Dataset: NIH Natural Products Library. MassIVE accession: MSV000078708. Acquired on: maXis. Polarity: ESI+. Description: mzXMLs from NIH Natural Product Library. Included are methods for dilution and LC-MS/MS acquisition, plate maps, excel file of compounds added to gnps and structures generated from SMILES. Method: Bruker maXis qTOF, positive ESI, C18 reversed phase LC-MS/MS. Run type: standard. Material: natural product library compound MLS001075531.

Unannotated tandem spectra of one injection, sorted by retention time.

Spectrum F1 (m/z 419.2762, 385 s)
#m/z	intensidad
128.9569	419
158.0206	500
171.0669	294
222.0461	348
251.7560	45
289.2984	518
293.1432	321
307.0721	232
318.2811	312
321.1138	330
406.9900	152
417.2934	223
419.2749	999

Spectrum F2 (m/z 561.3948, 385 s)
#m/z	intensidad
123.1120	79
200.1566	322
200.9712	256
220.9369	329
249.1291	184
259.8605	250
260.1301	223
277.8431	112
281.2874	158
371.1608	270
373.1564	204
388.3919	151
431.8062	158
450.9817	309
458.1148	191
495.8467	151
511.0839	276
523.3367	270
524.9634	118
529.1352	191
558.4611	184
561.3961	999

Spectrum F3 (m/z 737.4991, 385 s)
#m/z	intensidad
164.9530	374
177.0193	251
284.0079	163
297.6862	245
302.1084	211
323.1178	211
350.3140	231
351.1414	245
357.0369	258
371.1664	530
372.1500	245
386.1710	265
387.1426	204
401.1767	177
445.7852	258
467.1690	217
569.7162	204
580.1052	224
589.0414	245
706.2709	197
735.5219	197
737.4913	999

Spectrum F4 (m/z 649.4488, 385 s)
#m/z	intensidad
132.9869	43
157.0463	39
207.1721	40
207.8172	41
331.2358	45
371.1598	44
376.2308	45
383.1573	37
396.2842	35
436.7793	42
436.8458	37
481.2678	46
489.0932	40
494.7879	41
497.0794	35
501.1034	36
535.2418	45
603.4107	41
605.0164	41
625.5336	45
637.8090	37
649.4496	999

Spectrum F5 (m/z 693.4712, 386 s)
#m/z	intensidad
134.0925	92
207.0948	111
267.2565	85
283.7965	111
326.9095	107
349.1488	83
362.8401	135
371.1398	92
371.1647	135
389.1767	97
390.4420	123
405.1366	140
419.1901	80
485.0871	95
558.7620	90
585.1061	114
600.8087	102
620.3078	125
674.2808	90
682.1749	83
690.3242	80
693.4770	999

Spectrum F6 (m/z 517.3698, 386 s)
#m/z	intensidad
174.9861	165
199.1553	178
226.0141	103
247.1476	157
294.9794	116
348.0117	239
349.0298	74
358.3312	83
371.1543	210
371.1904	165
398.2519	153
399.4046	149
401.7748	120
438.7865	124
441.1578	103
454.9549	128
455.3116	99
463.3009	132
482.1764	178
487.3693	136
515.4214	120
517.3671	999

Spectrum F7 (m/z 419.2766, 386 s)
#m/z	intensidad
167.0686	223
172.0549	339
190.0462	312
222.0572	312
226.0829	312
251.0396	330
270.0981	285
297.2845	277
298.0743	384
298.1086	223
306.7234	178
312.0798	357
325.0956	294
341.2686	277
363.2307	312
366.9500	178
385.1312	321
394.3096	410
403.1256	375
416.3505	294
416.4318	303
419.2781	999

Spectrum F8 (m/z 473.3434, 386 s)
#m/z	intensidad
116.0543	141
144.9783	215
146.9260	180
164.9231	192
175.0493	196
189.0789	231
213.7960	231
216.9360	90
234.1470	137
258.9853	184
288.9904	98
302.1844	137
305.1602	165
305.2090	125
307.2081	114
311.3032	180
369.1302	188
404.2081	215
416.8258	114
429.0519	94
471.3165	90
473.3431	999

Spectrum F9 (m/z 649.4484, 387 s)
#m/z	intensidad
134.1087	70
156.9890	74
158.9603	104
159.1235	111
184.8925	74
199.1835	89
214.1193	96
239.0854	81
319.2335	115
337.1047	68
344.0135	74
347.1214	81
369.2873	83
371.1676	74
373.1489	66
402.2020	117
446.8281	89
595.9792	119
615.8893	94
646.2515	74
647.7197	89
649.4480	999

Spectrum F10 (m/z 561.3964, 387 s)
#m/z	intensidad
132.9886	86
133.0850	129
148.0356	75
184.8878	86
221.9572	72
268.3054	62
280.2237	70
284.1489	83
288.9431	126
371.1613	142
372.1576	118
375.3397	126
375.6984	121
381.3520	107
419.1944	110
437.2414	86
479.2921	81
536.4722	102
538.6642	62
552.0220	56
559.4139	99
561.3953	999

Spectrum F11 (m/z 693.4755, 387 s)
#m/z	intensidad
226.9458	309
228.1738	216
283.9510	288
311.3106	371
327.2310	536
343.1391	515
366.9044	206
371.1567	360
375.7216	144
447.1269	402
468.1074	309
548.3992	463
555.0189	227
561.6972	185
564.7769	319
566.1306	319
569.7211	237
607.4573	381
617.4661	319
667.7592	412
688.6418	134
693.4708	999

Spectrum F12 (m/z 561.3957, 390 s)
#m/z	intensidad
107.0463	68
147.0394	45
181.0512	44
212.0737	59
243.9383	42
267.0645	42
278.2778	48
281.1038	52
289.3017	40
293.1704	90
294.1732	42
301.1058	41
335.9105	44
376.2963	49
393.2037	55
422.8492	48
434.2414	56
482.0583	51
510.5258	56
512.9526	42
516.3752	54
561.3990	999

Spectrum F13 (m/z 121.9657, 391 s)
#m/z	intensidad
106.0622	391
107.0731	999
120.0810	543

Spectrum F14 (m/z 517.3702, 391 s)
#m/z	intensidad
117.0901	47
147.0781	50
175.9564	47
175.9828	42
181.9926	39
213.0576	58
223.7994	45
256.8279	53
263.9352	37
284.9647	44
296.2526	46
324.2423	41
331.2143	59
336.8343	50
355.1773	39
429.3119	41
478.2599	44
495.5854	66
505.3274	50
508.4058	40
515.0377	42
517.3702	999

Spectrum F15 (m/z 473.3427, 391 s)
#m/z	intensidad
121.1018	39
125.0987	39
160.9716	48
241.7951	39
249.2737	43
261.0780	39
275.1393	54
277.8664	69
293.6922	48
299.3403	35
311.3034	43
313.1568	34
351.1192	45
371.1523	35
383.0329	43
387.1378	37
396.3280	37
406.1634	46
426.0807	59
440.9198	49
442.3796	48
473.3450	999

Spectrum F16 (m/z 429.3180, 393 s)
#m/z	intensidad
109.1031	68
171.0619	70
175.8879	70
213.0751	61
273.7085	65
279.1853	52
285.1900	48
288.1116	45
291.7480	42
293.0447	64
306.2220	42
311.2905	107
312.3051	67
333.1661	55
337.0469	42
345.9878	54
350.8174	52
357.1609	43
364.7310	73
414.7403	60
418.1643	51
429.3196	999

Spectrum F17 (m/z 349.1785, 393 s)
#m/z	intensidad
106.0664	710
133.0828	999
135.0023	888
185.0503	733
185.0909	843
234.0894	843

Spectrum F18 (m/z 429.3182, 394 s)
#m/z	intensidad
95.0880	69
133.0735	71
142.1596	64
143.8925	60
158.9603	76
190.9199	97
202.0675	58
253.8986	76
255.1338	68
265.1135	58
266.8176	56
297.2675	79
304.3370	55
306.8874	56
311.2972	95
337.1631	77
371.1676	72
398.8322	72
403.2249	90
422.1704	58
424.9722	64
429.3187	999

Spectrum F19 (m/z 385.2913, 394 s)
#m/z	intensidad
117.1052	138
248.1187	134
269.2517	93
272.1761	138
324.3247	121
329.7417	90
345.2217	155
385.2915	999

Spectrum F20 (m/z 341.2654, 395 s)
#m/z	intensidad
107.8779	361
121.0274	553
185.0258	935
198.8382	340
235.0007	999
240.8398	935
293.8936	361
339.0406	553

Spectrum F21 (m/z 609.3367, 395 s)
#m/z	intensidad
105.0725	358
124.0834	284
131.0607	205
170.1156	205
261.1456	216
270.8609	184
282.2765	216
283.0863	210
309.1649	237
352.8630	205
371.1574	247
387.1378	200
408.8513	189
411.1606	184
444.7522	189
487.3740	189
551.0591	263
594.3138	195
603.0895	200
606.3981	200
607.3984	242
609.3387	999

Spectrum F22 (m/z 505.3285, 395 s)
#m/z	intensidad
138.0206	578
150.0036	736
175.0784	578
199.0908	666
234.8085	981
246.0975	649
258.1757	771
259.0944	841
284.9849	666
286.0409	929
306.8630	631
322.2313	736
350.0869	823
354.0005	771
365.1428	736
371.1537	999
372.1559	859
377.0847	666
400.0813	578
406.3440	666
477.3594	753
478.1816	666

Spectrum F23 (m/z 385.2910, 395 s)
#m/z	intensidad
109.0698	150
114.9506	143
158.9202	116
186.9203	126
195.0395	170
232.8971	122
254.1397	112
258.0190	116
267.0940	173
275.6942	105
300.0949	143
301.9078	116
303.8302	143
310.2052	150
320.9962	112
323.2467	116
324.3194	156
325.3327	170
326.3242	112
331.1165	150
365.8840	109
385.2951	999

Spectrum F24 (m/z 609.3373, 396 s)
#m/z	intensidad
122.8910	248
133.0827	185
144.0811	254
162.9296	206
215.9229	233
222.9041	174
236.7767	222
254.9335	201
255.0988	190
273.1817	233
302.8734	217
309.9108	180
327.0293	159
400.1808	153
415.0684	243
422.2317	159
429.1675	196
447.7794	164
604.2973	211
606.0746	307
606.4434	196
609.3334	999

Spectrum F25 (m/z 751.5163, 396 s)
#m/z	intensidad
158.9603	400
161.9681	291
226.9517	266
243.9447	425
255.1084	275
257.1023	266
288.9330	391
296.8661	291
343.2202	233
372.1576	291
439.1579	283
469.3225	241
473.2285	375
473.7049	383
515.3404	391
669.6789	241
679.4955	416
709.3840	458
710.4082	391
711.3700	291
712.3531	233
751.5142	999

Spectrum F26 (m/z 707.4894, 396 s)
#m/z	intensidad
203.1100	141
237.0770	131
309.1999	98
327.9262	121
341.2668	157
355.2186	128
418.2581	108
419.2392	98
449.2209	118
454.7939	131
485.3460	102
490.0843	105
525.2783	121
529.7761	180
579.9683	138
617.2632	121
643.1839	111
667.7643	111
699.7064	111
705.0761	164
705.5041	102
707.4922	999

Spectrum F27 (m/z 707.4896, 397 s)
#m/z	intensidad
107.9709	296
133.9820	222
226.9578	302
234.0711	210
243.8764	166
291.2416	321
297.2538	247
307.0828	166
371.1718	197
379.1708	204
416.0951	185
429.2790	191
446.2478	191
494.8016	185
522.2630	228
525.1370	271
525.2237	228
566.7891	216
609.4064	185
625.5690	247
662.4314	216
707.4953	999

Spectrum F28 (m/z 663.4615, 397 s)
#m/z	intensidad
173.0591	98
221.1544	125
232.1050	114
242.8920	96
248.9345	87
258.8254	85
271.8610	105
347.9007	80
371.1754	74
395.1799	107
440.9659	89
479.8850	85
493.7882	143
497.1730	74
540.0602	80
542.9364	91
545.3785	89
566.6660	96
661.4533	78
661.4943	89
661.8987	107
663.4648	999

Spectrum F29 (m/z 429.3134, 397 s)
#m/z	intensidad
101.0577	238
184.8878	360
185.1558	333
218.8134	34
261.9987	251
265.1816	285
269.1375	204
280.3404	197
285.2303	224
293.8459	217
310.1983	272
311.2928	251
371.1562	285
399.3214	184
427.2690	197
429.3123	999

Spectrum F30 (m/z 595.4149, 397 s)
#m/z	intensidad
109.0969	387
150.0061	279
167.9239	360
172.1125	306
175.9618	432
177.1148	414
184.8905	306
196.7891	423
216.8746	297
221.1455	297
223.9037	387
309.2047	999
310.2018	414
310.3175	315
311.2543	288
351.1678	288
365.1225	432
365.1948	387
373.1797	333
444.8404	288
491.1117	333
493.3726	414

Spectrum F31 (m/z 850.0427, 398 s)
#m/z	intensidad
130.0646	310
154.9930	336
226.9505	344
251.1029	482
309.1160	396
322.1992	344
365.8607	396
409.8542	396
410.1483	293
439.1372	301
481.2594	388
483.7996	388
507.2667	310
592.2584	465
655.2078	353
655.9722	362
675.9465	353
691.2926	396
695.9998	301
709.1675	319
728.3016	327
808.0065	999

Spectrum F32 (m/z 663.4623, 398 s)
#m/z	intensidad
101.0617	109
262.9104	152
283.2772	104
287.8586	104
302.1500	107
307.0722	101
309.1020	98
309.1913	104
372.1806	109
413.1486	115
462.7059	98
495.2886	121
518.6259	109
534.5792	98
543.5023	98
597.9001	98
637.3370	101
660.9977	115
661.0386	101
661.7245	121
661.7859	101
663.4627	999

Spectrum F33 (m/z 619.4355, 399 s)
#m/z	intensidad
129.0677	95
193.0489	72
251.0934	70
277.2066	95
286.0880	78
286.2463	70
290.2166	62
324.0165	80
326.9970	85
333.0606	85
361.2686	70
371.1523	60
372.0808	128
440.2514	80
487.3432	60
561.4236	83
588.8291	70
609.9371	80
616.2698	62
617.5353	70
617.5699	93
619.4367	999

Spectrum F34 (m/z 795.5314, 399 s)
#m/z	intensidad
107.9668	959
158.9578	659
211.9232	779
258.8317	939
286.9235	699
294.9796	799
301.0957	659
311.1419	759
336.8380	739
343.2265	739
346.7989	719
373.1681	759
380.2256	699
387.0164	699
395.8879	999
437.8742	859
457.8849	779
565.2169	819
587.4872	939
629.7274	659
649.7728	659
739.6681	839

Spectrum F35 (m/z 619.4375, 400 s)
#m/z	intensidad
185.1096	71
185.8876	78
211.9085	88
230.9298	100
245.2861	67
314.8036	92
317.1917	69
321.1279	67
336.9582	69
344.2274	71
367.1940	69
371.1558	84
372.7988	67
376.2307	80
408.0907	77
410.8334	69
413.2174	96
437.2323	75
439.0032	80
582.1105	63
617.4330	82
619.4382	999

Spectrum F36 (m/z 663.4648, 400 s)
#m/z	intensidad
107.9623	620
128.9546	620
158.9652	568
204.0896	861
215.1981	637
242.9228	431
262.1144	516
277.1103	586
298.9855	706
309.1927	878
321.2135	999
408.1953	672
412.3679	396
419.3082	482
436.8541	431
478.8822	568
483.2476	482
522.9540	413
558.8701	551
614.0725	327
625.8322	500
661.4578	809

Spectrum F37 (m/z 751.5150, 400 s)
#m/z	intensidad
128.9523	100
220.0633	127
296.9036	102
302.0044	95
318.9097	102
330.9243	93
343.0983	88
345.0107	107
355.0345	93
361.3251	90
382.3240	95
413.1806	102
481.2939	100
588.0416	110
623.2159	97
631.4412	112
633.2880	97
667.8461	93
683.7456	88
697.7960	97
749.4991	97
751.5112	999

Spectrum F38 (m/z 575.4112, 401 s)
#m/z	intensidad
147.0129	49
173.0746	58
205.0861	63
226.9456	42
231.1930	41
265.2235	54
301.1404	51
311.2892	50
355.1921	51
361.8701	41
362.8552	53
371.1624	75
374.1990	59
393.1998	117
415.2669	44
433.2590	54
442.3291	57
447.2992	41
457.3098	66
512.5291	49
542.1525	49
575.4127	999

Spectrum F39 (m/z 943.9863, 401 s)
#m/z	intensidad
123.9415	349
135.0068	335
226.9502	226
227.2095	308
242.9291	308
301.2233	226
355.2222	308
357.1003	274
371.1559	205
379.9111	219
381.1924	260
396.2006	267
418.0946	219
424.8776	226
439.1493	267
441.1912	383
548.3755	233
628.7734	240
689.1742	253
802.1049	260
849.8804	219
943.9892	999

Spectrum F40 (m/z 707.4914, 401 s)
#m/z	intensidad
106.0642	109
133.9842	93
256.9139	78
302.8767	88
333.9254	81
351.8354	95
365.2097	95
371.1511	107
385.1703	119
494.8100	121
518.1316	97
559.8917	109
570.3575	76
579.9708	88
580.9778	100
593.0961	78
647.5623	119
663.4455	76
704.3942	107
705.4563	104
705.5076	95
707.4894	999

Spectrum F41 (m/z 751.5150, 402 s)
#m/z	intensidad
129.9828	383
240.9168	414
262.1918	464
266.8759	424
329.7957	353
350.2878	424
366.8775	484
369.2105	383
371.9769	454
374.9116	383
425.1853	454
475.9599	353
493.2881	525
661.4118	414
693.3568	424
709.3721	585
710.3706	353
710.4368	373
712.3947	373
719.0276	363
749.4673	484
751.5120	999

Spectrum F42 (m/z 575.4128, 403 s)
#m/z	intensidad
142.9366	55
187.0781	122
219.0635	120
241.0898	82
247.0850	62
270.9721	77
288.9226	67
308.0319	50
311.2540	147
321.9095	80
372.8641	47
390.7802	117
408.2758	60
412.8288	105
427.2892	105
431.7926	92
464.8916	67
489.1371	75
571.5226	60
573.3256	75
573.3846	80
575.4100	999

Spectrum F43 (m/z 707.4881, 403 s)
#m/z	intensidad
111.0198	125
158.9627	97
167.0557	177
173.0144	131
207.1119	122
226.9537	91
250.1668	107
275.0467	88
324.8588	97
371.1624	119
388.7644	140
395.2067	110
477.0677	100
479.1393	94
541.9902	97
551.6195	140
626.0762	134
636.4073	116
678.9868	152
705.2343	146
705.4087	94
707.4904	999

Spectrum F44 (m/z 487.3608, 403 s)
#m/z	intensidad
170.1751	58
209.9256	96
222.2566	85
222.9723	107
233.0944	63
253.0270	61
255.1042	209
294.9657	61
297.1164	129
348.2085	85
352.3545	39
365.1295	77
389.1099	83
408.4125	44
421.1268	96
425.3289	77
445.4153	28
484.2414	91
485.2668	173
485.3788	143
485.8150	94
487.3629	999

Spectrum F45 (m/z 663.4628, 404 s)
#m/z	intensidad
184.8876	53
188.9912	52
207.1061	58
209.9659	53
256.8946	58
261.0746	59
288.9124	73
307.1138	62
308.1156	62
356.8707	56
369.1071	65
389.2432	52
419.9319	55
461.9351	66
504.2447	61
531.3806	52
559.4064	52
608.4086	65
627.8651	69
653.2368	69
660.4751	59
663.4654	999

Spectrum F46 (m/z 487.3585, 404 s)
#m/z	intensidad
171.0668	95
184.8876	88
242.9321	43
250.7683	71
251.0111	102
255.1003	104
268.3051	64
270.1143	90
305.1427	76
327.1334	57
331.1451	64
336.6842	116
366.1382	62
370.8643	81
373.2331	71
378.7519	74
413.9172	102
431.2105	95
443.2964	50
447.2358	78
450.0941	52
487.3573	999

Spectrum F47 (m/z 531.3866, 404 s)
#m/z	intensidad
140.1377	100
144.9927	86
201.1149	156
202.8801	89
226.9635	106
257.8174	14
290.8609	117
325.0596	67
325.9573	78
392.0204	109
393.0417	109
397.9340	109
403.8238	109
429.5259	83
463.0094	67
487.3339	153
493.7831	95
506.2758	81
528.1509	81
529.3867	75
531.3847	999

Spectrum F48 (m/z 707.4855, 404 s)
#m/z	intensidad
164.9196	493
266.0701	545
300.9607	428
301.2059	584
311.2961	467
371.1629	532
371.9077	467
385.2014	571
400.1963	376
418.8802	584
422.2640	480
434.8760	532
437.8404	389
439.1407	558
464.0593	584
545.0897	454
545.3360	467
548.0305	519
637.6881	454
661.4473	402
704.4308	415
707.4903	999

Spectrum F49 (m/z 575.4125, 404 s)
#m/z	intensidad
144.9232	103
186.9038	100
250.1761	110
278.1714	116
283.0257	148
291.2378	122
319.1941	122
322.8528	110
323.3358	119
327.1874	116
354.9145	113
371.1519	129
408.8710	97
430.9626	119
519.8090	90
521.8167	84
533.3461	87
566.1252	132
570.9896	132
573.3738	135
573.8372	132
575.4138	999

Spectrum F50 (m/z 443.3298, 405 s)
#m/z	intensidad
135.0807	999
157.0862	599
171.1163	520
215.0696	340
233.0974	739
247.2069	739
255.8462	440
304.3158	180
321.0779	599
324.2204	579
332.0693	440
366.3781	920
441.3666	899

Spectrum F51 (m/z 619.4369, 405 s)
#m/z	intensidad
109.0947	59
134.0165	65
174.8098	45
185.8198	37
199.0992	46
246.7785	38
255.1053	41
266.1157	51
283.1699	37
294.1187	44
356.0292	63
386.1749	38
391.1227	49
394.7406	62
430.0007	37
440.0508	40
472.9037	75
478.9390	41
499.3051	46
539.3109	51
583.3647	41
619.4371	999

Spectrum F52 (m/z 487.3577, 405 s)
#m/z	intensidad
146.9260	91
158.9577	125
199.1329	96
205.0861	69
227.1046	71
244.9746	74
255.0987	91
257.1022	108
259.9889	74
287.0819	98
297.1198	123
305.2368	71
309.0598	103
329.2466	89
342.2952	93
352.2313	93
365.1603	106
403.1804	93
419.1891	89
425.2469	76
429.3117	69
487.3603	999

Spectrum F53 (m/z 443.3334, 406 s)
#m/z	intensidad
184.8985	206
208.1358	128
231.9472	171
261.1133	163
312.3120	140
360.2440	136
372.8758	128
385.1899	163
387.1690	152
419.0842	113
423.2014	167
427.3057	117
440.2596	132
443.3321	999

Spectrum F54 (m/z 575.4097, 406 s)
#m/z	intensidad
133.9773	105
188.9257	80
219.8007	66
232.1019	49
283.2402	101
294.2620	35
311.2155	58
325.7491	58
349.2047	43
356.9837	68
370.8761	51
420.7972	43
425.4645	78
455.7662	74
461.0033	64
501.8478	76
527.6528	66
559.1949	37
570.4004	64
573.1274	62
573.3943	62
575.4155	999

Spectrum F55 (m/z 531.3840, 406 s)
#m/z	intensidad
160.9665	310
197.0571	336
237.0033	407
311.2892	265
330.2007	416
342.2068	212
342.3136	283
344.2644	124
357.3072	221
363.9253	283
386.1749	407
433.9554	380
446.3190	133
483.5891	380
526.7891	230
529.3505	336
531.3809	999

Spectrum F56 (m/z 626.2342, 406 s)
#m/z	intensidad
99.8528	82
173.0720	73
177.0061	80
192.0269	75
227.1013	101
238.9592	91
243.0780	84
254.9144	103
255.0415	89
255.1018	999
256.1026	373
257.1098	133
269.1211	473
270.1182	167
288.9261	96
297.1125	514
298.1146	242
325.0634	75
357.9772	78
360.0929	78
368.0489	75
520.6083	107

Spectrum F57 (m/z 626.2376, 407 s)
#m/z	intensidad
141.0676	47
156.9440	61
195.0783	60
203.8111	91
208.8974	60
212.0795	50
214.8245	50
221.8770	65
227.1111	156
227.2785	47
232.9273	47
232.9668	65
255.1015	999
256.1028	136
257.1149	51
269.1134	217
270.1242	53
284.2795	54
297.1121	572
298.1151	147
362.2451	50
399.2176	53

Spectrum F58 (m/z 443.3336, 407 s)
#m/z	intensidad
128.9456	333
149.0470	333
190.8400	44
283.0627	456
326.8420	237
348.8922	228
365.1374	342
372.1615	464
385.1819	421
427.6965	307
440.4682	175
443.3283	999

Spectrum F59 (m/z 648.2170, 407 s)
#m/z	intensidad
107.9646	95
128.9614	88
146.0588	76
158.9652	78
212.1926	76
218.8633	112
223.1090	80
256.1105	101
269.1111	76
283.2335	71
294.0708	106
300.0430	110
301.8073	76
332.8715	84
334.1000	76
337.1024	999
338.1133	222
405.0327	82
472.1291	82
559.3643	88
614.8866	82
648.2157	80

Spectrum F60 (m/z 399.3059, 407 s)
#m/z	intensidad
99.0489	87
107.0854	275
168.8380	100
173.0798	50
203.0588	281
217.1940	219
278.1682	306
310.2996	162
312.3048	293
335.3162	262
399.3115	999
